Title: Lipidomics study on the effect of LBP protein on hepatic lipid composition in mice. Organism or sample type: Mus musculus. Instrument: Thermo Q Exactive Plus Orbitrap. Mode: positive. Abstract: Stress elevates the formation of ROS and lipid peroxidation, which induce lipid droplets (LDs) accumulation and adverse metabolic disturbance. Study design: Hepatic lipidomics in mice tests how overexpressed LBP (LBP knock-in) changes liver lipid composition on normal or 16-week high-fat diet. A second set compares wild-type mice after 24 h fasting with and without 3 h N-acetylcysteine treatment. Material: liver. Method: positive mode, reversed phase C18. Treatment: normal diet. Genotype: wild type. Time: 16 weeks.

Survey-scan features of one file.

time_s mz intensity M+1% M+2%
593 892.6569 2.8e5 - -
593 976.5373 2.5e5 - -
593 900.5736 2.1e5 - -
593 878.6412 1.8e5 - -
593 1054.5334 1.7e5 77 -
593 526.4338 1.3e5 - -
593 546.4391 9.4e4 - -
593 225.1132 6.8e4 - -
593 216.1605 6.5e4 - -
594 208.6476 9.9e5 16 -
594 914.5443 6.9e5 48 37
594 208.6540 6.4e5 21 -
594 208.8983 5.4e5 - -
594 893.6535 5.1e5 46 -
594 882.6011 4.8e5 51 -
594 918.5570 4.3e5 54 -
594 992.5625 4.1e5 93 -
594 941.5640 3.8e5 55 -
594 208.9048 3.3e5 - -
594 436.7793 3.3e5 51 -
594 934.5300 3.0e5 42 -
594 986.5445 2.6e5 - -
594 214.1434 2.4e5 - -
594 1002.5216 2.3e5 - -
594 954.5532 1.8e5 - -
594 1070.5082 1.7e5 - -
594 1006.4801 1.5e5 51 -
594 275.2016 1.5e5 - -
594 214.1494 1.1e5 - -
594 982.5326 8.9e4 - -
594 295.1917 8.2e4 - -
594 296.2596 8.0e4 - -
594 204.1240 7.6e4 - -
594 230.1402 7.2e4 - -
594 236.1685 7.0e4 - -
594 1056.3007 6.8e4 - -
594 208.1342 6.7e4 - -
594 387.3274 6.5e4 - -
596 228.1060 1.5e5 - -
596 474.3812 1.4e5 - -
596 704.5244 1.3e5 - -
596 295.9578 9.5e4 - -
596 394.3545 8.5e4 - -
596 415.2133 7.2e4 - -
596 228.2697 6.9e4 - -
596 754.6234 6.3e4 - -
596 345.8991 6.1e4 - -
597 768.4972 4.1e5 53 -
597 214.1811 8.9e4 - -
597 287.2423 7.1e4 - -
597 489.4003 6.4e4 - -
599 744.5938 7.2e5 49 14
599 776.5243 6.4e5 48 -
599 790.5397 4.7e5 60 -
599 798.5065 2.6e5 - -
599 424.8987 1.3e5 - -
599 766.5779 1.2e5 - -
599 272.9454 8.7e4 - -
599 342.3007 7.2e4 - -
600 750.5466 1.0e6 44 11
600 682.5447 7.4e5 50 -
600 703.4743 6.1e5 48 -
600 794.5126 1.6e5 - -
600 356.9108 1.5e5 - -
600 337.2750 1.0e5 - -
600 216.9238 9.1e4 - -
600 372.8838 8.1e4 - -
600 434.8547 6.7e4 - -
600 469.3549 6.3e4 - -
601 304.8958 2.5e5 - -
601 792.5937 9.4e4 - -
601 430.9158 8.5e4 - -
601 380.2156 7.3e4 - -
601 370.2968 5.6e4 - -
603 998.2943 8.3e5 93 92
603 840.5789 4.8e5 - -
603 770.6095 3.7e5 53 -
603 764.5754 2.2e5 - -
603 864.5771 1.3e5 - -
603 362.9277 7.7e4 - -
603 239.1500 5.6e4 - -
604 757.0572 5.6e5 - -
604 892.5288 4.2e5 63 -
604 818.5262 3.9e5 50 -
604 814.5139 3.6e5 33 36
604 876.5079 2.0e5 - -
604 886.5139 2.0e5 56 -
604 854.5228 1.9e5 - -
604 881.7607 1.7e5 - -
604 954.5031 1.6e5 - -
604 970.4717 1.5e5 - -
604 685.4405 1.2e5 - -
604 906.4496 1.1e5 - -
604 329.2335 1.1e5 - -
604 243.0205 6.1e4 - -
606 882.6107 2.3e5 - -
606 887.5652 1.8e5 - -
606 207.1389 8.9e4 - -
607 769.5614 1.0e6 90 -
607 1516.1375 3.1e5 - -
607 605.5541 2.7e5 - -
607 609.4563 1.6e5 - -
607 438.3809 1.0e5 - -
607 815.5650 9.5e4 - -
608 840.5288 9.1e5 55 46
608 918.5468 7.1e5 - -
608 867.5466 5.8e5 - -
608 399.7710 4.4e5 - -
608 780.6379 3.4e5 - -
608 828.5623 1.6e5 - -
610 779.5609 1.0e6 105 -
610 847.5522 7.1e5 - -
610 819.6376 6.9e5 - -
610 912.5293 6.4e5 49 -
610 860.5153 5.7e5 - -
610 928.5002 4.6e5 - -
610 880.5387 4.5e5 - -
610 902.5198 4.2e5 - -
610 818.6414 3.1e5 - -
610 1495.1535 2.8e5 - -
611 804.6262 8.6e5 49 -
611 730.5426 7.8e5 60 -
611 813.5538 7.2e5 - -
611 821.5421 5.7e5 81 -
611 1577.1354 5.3e5 - -
611 1227.3409 4.9e5 - -
611 932.6258 4.4e5 - -
611 1191.8440 4.3e5 - -
611 309.2073 3.0e5 - -
611 504.3919 2.6e5 - -
612 861.7108 4.9e5 - -
612 301.5492 4.6e5 - -
612 839.5654 3.8e5 - -
612 700.5315 3.7e5 - -
612 235.2067 3.3e5 - -
614 768.5570 6.4e5 - -
614 516.4281 2.3e5 - -
614 252.2047 2.2e5 - -
614 265.1807 1.9e5 - -
615 202.9044 9.9e5 - -
615 818.5733 8.0e5 - -
615 1596.1971 6.3e5 - -
615 208.1435 4.2e5 - -
615 783.6384 3.5e5 - -
615 600.5229 2.9e5 - -
616 894.5572 6.2e5 - -
616 890.5454 5.3e5 60 -
616 1618.1815 5.3e5 144 -
616 869.6539 4.1e5 - -
616 968.5638 4.0e5 - -
619 790.5641 6.9e5 - -
619 780.5549 1.9e5 - -
619 605.5535 1.4e5 - -
619 297.2072 9.5e4 - -
619 255.1964 7.8e4 - -
620 1157.0193 1.7e5 - -
620 275.2017 1.1e5 - -
620 834.5276 1.1e5 - -
620 274.1661 9.2e4 - -
620 222.1499 7.3e4 - -
620 383.3188 7.1e4 - -
621 663.4994 7.3e5 41 -
621 288.9231 6.0e5 - -
621 226.9525 4.2e5 - -
621 220.9355 2.4e5 - -
621 304.8957 2.1e5 - -
621 232.1169 9.6e4 - -
623 538.5220 9.5e5 39 -
623 520.5115 6.8e5 36 -
623 658.5442 5.6e5 - -
623 328.2483 1.0e5 - -
624 958.4799 3.0e5 - -
624 390.3233 1.5e5 - -
624 280.2363 1.3e5 - -
626 870.5557 1.0e6 62 -
626 866.5433 9.9e5 42 -
626 944.5627 8.8e5 74 -
626 835.6043 8.5e5 - -
626 412.7790 7.2e5 28 -
626 886.5303 6.6e5 51 -
626 873.5649 5.6e5 - -
626 839.5721 5.4e5 113 -
626 301.5412 5.1e5 - -
626 1663.1725 4.2e5 - -
626 907.5578 3.9e5 - -
626 906.5547 3.7e5 - -
626 844.6580 3.6e5 - -
626 1022.5053 3.5e5 - -
626 995.5239 3.4e5 - -
626 869.5498 3.0e5 - -
626 990.5536 3.0e5 - -
626 1006.5344 2.8e5 - -
626 291.1966 2.1e5 - -
626 330.2650 2.0e5 - -
626 820.5846 1.9e5 - -
626 841.5816 1.8e5 - -
626 385.3383 1.6e5 - -
627 805.5786 8.9e5 95 -
627 830.6419 8.0e5 45 -
627 1236.3858 7.7e5 - -
627 1471.0337 7.3e5 - -
627 202.1431 7.0e5 - -
627 845.6528 6.8e5 61 -
627 723.5126 6.7e5 38 -
627 748.5888 6.4e5 57 -
627 938.5445 5.0e5 62 -
627 847.5569 4.8e5 118 -
627 786.9890 4.7e5 - -
627 892.5473 4.5e5 - -
627 608.5278 4.4e5 - -
627 954.5174 4.0e5 62 -
627 842.5805 3.9e5 118 -
627 202.3942 3.7e5 - -
627 1012.5511 3.6e5 - -
627 202.1491 3.5e5 - -
627 628.5547 2.9e5 - -
627 267.2329 1.9e5 - -
627 298.2472 1.7e5 - -
627 537.1684 1.5e5 - -
627 298.2748 1.2e5 - -
628 701.4125 9.9e5 46 -
628 707.4942 9.6e5 - -
628 893.5632 8.3e5 - -
628 301.5475 7.3e5 - -
628 928.5378 5.1e5 44 -
628 922.5670 4.0e5 - -
628 1013.5630 3.9e5 48 -
628 726.4674 3.8e5 - -
628 821.5923 3.7e5 83 -
628 353.2701 3.7e5 - -
628 202.3995 2.8e5 - -
628 257.1393 2.0e5 - -
628 271.1915 1.9e5 - -
628 536.1682 1.9e5 - -
628 269.1758 1.5e5 - -
628 278.2207 1.5e5 - -
628 241.1445 1.4e5 - -
630 868.5441 5.3e5 - -
630 721.5114 2.7e5 - -
630 202.1084 1.5e5 - -
630 344.2810 1.2e5 - -
630 343.2494 1.2e5 - -
631 762.5054 6.9e5 34 -
631 288.9230 4.1e5 - -
632 876.8041 8.8e5 62 -
632 874.7892 6.6e5 - -
632 881.7607 6.5e5 - -
632 904.8366 6.1e5 - -
632 852.8046 4.0e5 34 -
632 880.8348 3.1e5 - -
632 577.5211 2.0e5 - -
632 824.7737 1.9e5 - -
632 614.4872 1.3e5 - -
632 488.3608 7.0e4 - -
634 587.4732 5.6e5 35 -
634 769.4775 5.4e5 - -
634 788.0327 4.6e5 - -
634 890.4654 4.5e5 50 27
634 1554.1532 4.2e5 - -
634 868.4826 3.2e5 67 45
634 822.4759 3.0e5 53 -
634 1193.7895 2.9e5 - -
634 1577.1432 2.8e5 - -
634 632.5312 2.4e5 - -
634 858.5155 2.2e5 44 -
634 780.6368 2.1e5 - -
634 236.1685 1.5e5 - -
634 259.1553 1.4e5 - -
634 798.5447 1.3e5 - -
634 329.2337 1.2e5 - -
634 207.1390 1.1e5 - -
634 312.2543 1.0e5 - -
635 820.6245 7.6e5 48 -
635 855.6642 6.9e5 69 -
635 1602.0503 6.1e5 95 49
635 874.4912 5.8e5 52 -
635 852.5097 5.6e5 45 -
635 733.6265 3.7e5 - -
635 828.4967 2.5e5 66 -
635 1196.7970 2.1e5 - -
635 836.5345 2.1e5 - -
635 568.5683 2.1e5 - -
635 1171.8057 1.9e5 - -
635 1204.7815 1.7e5 - -
635 867.4769 1.5e5 - -
635 1513.1106 1.3e5 - -
635 403.7558 1.0e5 - -
636 880.5093 8.5e5 51 19
636 796.6253 5.8e5 50 -
636 816.5531 4.7e5 - -
636 949.5067 2.7e5 46 -
636 942.4788 2.6e5 43 -
636 862.6362 2.5e5 - -
636 958.4524 1.9e5 - -
636 910.4889 1.8e5 - -
636 932.4688 1.3e5 - -
636 290.2701 1.2e5 - -
636 371.2810 1.2e5 - -
636 285.1708 1.0e5 - -
636 614.1840 8.6e4 - -
636 342.3011 8.6e4 - -
636 436.3443 8.3e4 - -
636 688.5948 7.8e4 - -
638 846.6032 3.5e5 59 -
638 948.4958 2.8e5 - -
638 781.5579 1.1e5 - -
638 1016.4852 1.0e5 - -
638 351.2547 8.3e4 - -
639 718.5786 3.5e5 - -
639 822.6387 2.0e5 - -
641 748.5893 7.8e5 44 -
641 609.4557 4.1e5 37 -
641 662.5754 1.6e5 - -
642 774.9326 5.8e5 84 -
642 1499.9390 3.8e5 71 43
642 760.9333 2.1e5 - -
642 874.5757 1.5e5 - -
642 509.5873 1.1e5 - -
644 902.5900 1.0e6 55 16
644 203.1518 3.6e5 - -
644 970.5784 2.1e5 - -
644 203.4025 1.8e5 - -
644 892.5607 1.8e5 - -
644 919.5793 1.4e5 - -
644 301.5490 9.6e4 - -
644 814.5368 7.6e4 - -
645 794.6100 3.6e5 - -
645 745.6247 3.2e5 - -
645 203.1578 2.1e5 - -
645 1168.2334 1.7e5 - -
645 871.6707 1.5e5 - -
646 761.9248 8.4e5 78 -
646 1473.9209 8.3e5 79 38
646 747.9256 2.9e5 102 -
646 1145.1924 2.6e5 82 -
646 835.2861 2.5e5 49 -
646 1500.8555 1.6e5 107 -
646 755.9118 1.5e5 - -
646 1142.6867 1.2e5 - -
646 1146.7016 9.7e4 - -
646 1253.8135 8.4e4 - -
646 222.1500 8.2e4 - -
646 264.1971 7.2e4 - -
646 204.1241 5.6e4 - -
648 752.5628 1.0e6 43 -
648 806.5732 4.7e5 47 -
648 798.5446 4.4e5 45 -
648 856.5092 4.1e5 58 -
648 782.5126 3.3e5 - -
648 1133.6993 3.0e5 138 -
648 603.5381 3.0e5 - -
648 850.4952 2.5e5 - -
648 845.6780 2.1e5 - -
648 828.5097 1.8e5 55 -
648 866.4647 1.8e5 49 -
648 831.6630 1.6e5 - -
648 537.5380 1.5e5 - -
648 520.5842 1.4e5 - -
648 829.9125 1.1e5 - -
648 897.7336 1.1e5 - -
648 864.5744 1.1e5 - -
648 820.5271 1.0e5 - -
648 804.4951 9.1e4 - -
648 883.7715 8.1e4 - -
648 1279.8308 7.9e4 - -
648 302.3066 7.2e4 - -
648 211.0975 7.0e4 - -
648 344.2438 5.8e4 - -
649 846.6023 6.3e5 50 -
649 452.4847 6.0e5 31 -
649 742.5764 4.9e5 43 -
649 822.6025 3.8e5 53 -
649 774.5466 2.3e5 - -
649 892.3030 2.0e5 - -
649 540.5373 1.9e5 - -
649 924.4972 1.4e5 84 -
649 828.5557 1.2e5 - -
649 446.3500 5.6e4 - -
652 768.5933 3.1e5 49 -
655 1073.3154 6.3e5 93 55
655 1072.3150 5.8e5 - -
655 658.5450 4.9e5 45 -
655 679.4744 3.4e5 - -
656 663.5002 9.0e5 44 29
656 508.5847 6.1e5 32 -
656 418.8820 7.9e4 - -
657 782.5738 9.4e5 47 -
657 689.5160 8.3e5 47 11
657 796.6261 5.8e5 55 -
657 684.5604 4.5e5 52 19
657 705.4901 3.0e5 52 -
657 660.5600 1.9e5 - -
657 822.6422 1.0e5 - -
657 414.8701 5.9e4 - -
659 778.5792 2.8e5 57 25
659 804.5557 2.6e5 48 -
659 826.5381 1.3e5 - -
659 800.5594 8.7e4 - -
659 770.6069 8.1e4 - -
659 339.9055 6.7e4 - -
